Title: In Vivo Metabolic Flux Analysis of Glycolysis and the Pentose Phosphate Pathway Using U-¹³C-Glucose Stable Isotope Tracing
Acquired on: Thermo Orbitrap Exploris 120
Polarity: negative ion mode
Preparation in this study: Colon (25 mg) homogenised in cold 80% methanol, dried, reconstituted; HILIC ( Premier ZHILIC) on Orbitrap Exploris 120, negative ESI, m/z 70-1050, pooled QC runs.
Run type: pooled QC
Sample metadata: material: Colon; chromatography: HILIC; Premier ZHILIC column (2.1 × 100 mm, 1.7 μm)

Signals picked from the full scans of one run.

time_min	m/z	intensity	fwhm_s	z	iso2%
4.75	174.041	1.2e5	3	-	-
4.75	341.109	1.1e5	6	-	-
4.75	163.025	8.1e4	5	-	-
4.75	169.012	7.6e4	3	-	-
4.75	256.059	6.3e4	5	-	-
4.75	249.149	5.5e4	4	-	-
4.75	217.003	4.2e5	24	-	-
4.75	160.062	3.4e5	3	-	-
4.75	293.178	3.2e5	3	1	-
4.75	168.078	2.5e5	3	-	-
4.75	339.200	2.0e5	3	-	-
4.75	160.038	1.8e5	3	-	-
4.75	193.066	1.6e5	3	-	-
4.75	221.012	1.6e5	2	-	-
4.75	228.099	1.4e5	3	-	-
4.75	203.075	1.2e5	3	-	-
4.75	305.045	1.2e5	9	-	-
4.75	351.141	1.1e5	2	-	-
4.75	258.110	1.1e5	2	-	-
4.75	254.088	1.0e5	3	-	-
4.75	286.061	1.0e5	3	-	-
4.75	166.018	8.9e4	3	-	-
4.75	157.039	4.9e4	4	-	-
4.76	154.063	3.4e5	3	-	-
4.76	321.050	2.4e5	3	-	-
4.76	217.119	2.2e5	3	-	-
4.76	366.109	2.1e5	3	-	-
4.76	283.029	2.1e5	7	-	-
4.76	244.130	1.9e5	3	-	-
4.76	299.136	1.2e5	2	-	-
4.76	209.066	1.2e5	4	-	-
4.76	325.185	1.1e5	3	-	-
4.76	222.062	9.6e4	3	-	-
4.76	309.174	9.5e4	3	-	-
4.76	185.076	9.5e4	4	-	-
4.76	307.067	7.3e4	3	-	-
4.77	250.123	3.8e5	2	-	-
4.77	337.078	2.3e5	3	-	-
4.77	193.036	1.9e5	4	-	-
4.77	294.997	1.7e5	3	-	-
4.77	275.054	1.7e5	2	-	-
4.77	236.105	1.3e5	3	-	-
4.77	250.985	5.0e4	13	-	-
4.77	225.062	2.5e5	4	-	-
4.77	290.034	8.3e4	4	-	-
4.78	241.012	3.3e5	3	-	-
4.78	230.151	9.7e4	3	-	-
4.79	223.020	4.7e4	10	-	-
4.80	184.010	4.1e4	8	-	-
4.81	321.083	1.3e5	4	-	-
4.81	347.055	8.7e4	3	1	-
4.81	347.103	1.2e5	5	1	-
4.81	280.104	4.5e4	4	-	-
4.81	377.985	4.0e4	9	-	-
4.83	160.038	9.2e4	2	-	-
4.83	273.942	5.0e4	5	-	-
4.83	245.958	5.0e4	9	-	-
4.83	258.992	4.6e4	3	-	-
4.84	376.136	6.7e4	3	1	-
4.85	226.996	8.1e4	15	-	-
4.85	234.982	6.4e4	8	-	-
4.87	320.092	2.5e5	3	1	-
4.87	173.093	6.6e4	2	-	-
4.87	162.077	4.5e4	3	-	-
4.88	295.995	3.2e5	3	1	-
4.88	278.981	3.0e5	4	1	-
4.88	264.109	2.5e5	4	1	-
4.88	217.030	2.0e5	3	1	-
4.88	321.130	1.8e5	4	1	-
4.88	302.055	1.0e5	3	1	-
4.88	260.971	4.1e4	4	-	-
4.88	342.074	4.0e4	3	-	-
4.89	375.070	6.8e4	3	-	-
4.89	269.088	5.8e4	3	-	-
4.90	305.064	6.2e4	3	-	-
4.90	317.977	6.0e4	15	-	-
4.90	243.124	5.3e4	3	-	-
4.90	356.059	4.8e4	5	-	-
4.91	259.105	5.7e4	3	-	-
4.91	264.041	5.2e4	2	-	-
4.91	174.955	4.0e4	24	-	-
4.92	259.013	1.1e5	3	-	-
4.93	173.082	8.9e4	3	-	-
4.94	256.091	1.9e5	5	1	-
4.94	291.027	1.8e5	5	-	-
4.94	290.029	9.5e4	5	-	-
4.94	230.008	5.7e4	4	-	-
4.94	196.070	5.3e4	5	-	-
4.94	371.166	5.6e4	3	1	-
4.94	266.983	5.0e4	5	-	-
4.94	302.959	4.3e4	3	-	-
4.95	228.945	9.9e4	3	-	-
4.95	212.013	9.9e4	3	-	-
4.95	305.045	7.2e4	3	1	-
4.95	194.003	6.6e4	3	-	-
4.95	300.019	6.1e4	5	-	-
4.95	292.080	4.2e4	2	-	-
4.96	246.992	3.0e5	3	1	4
4.96	316.034	1.8e5	4	1	4
4.96	200.056	1.7e5	3	1	-
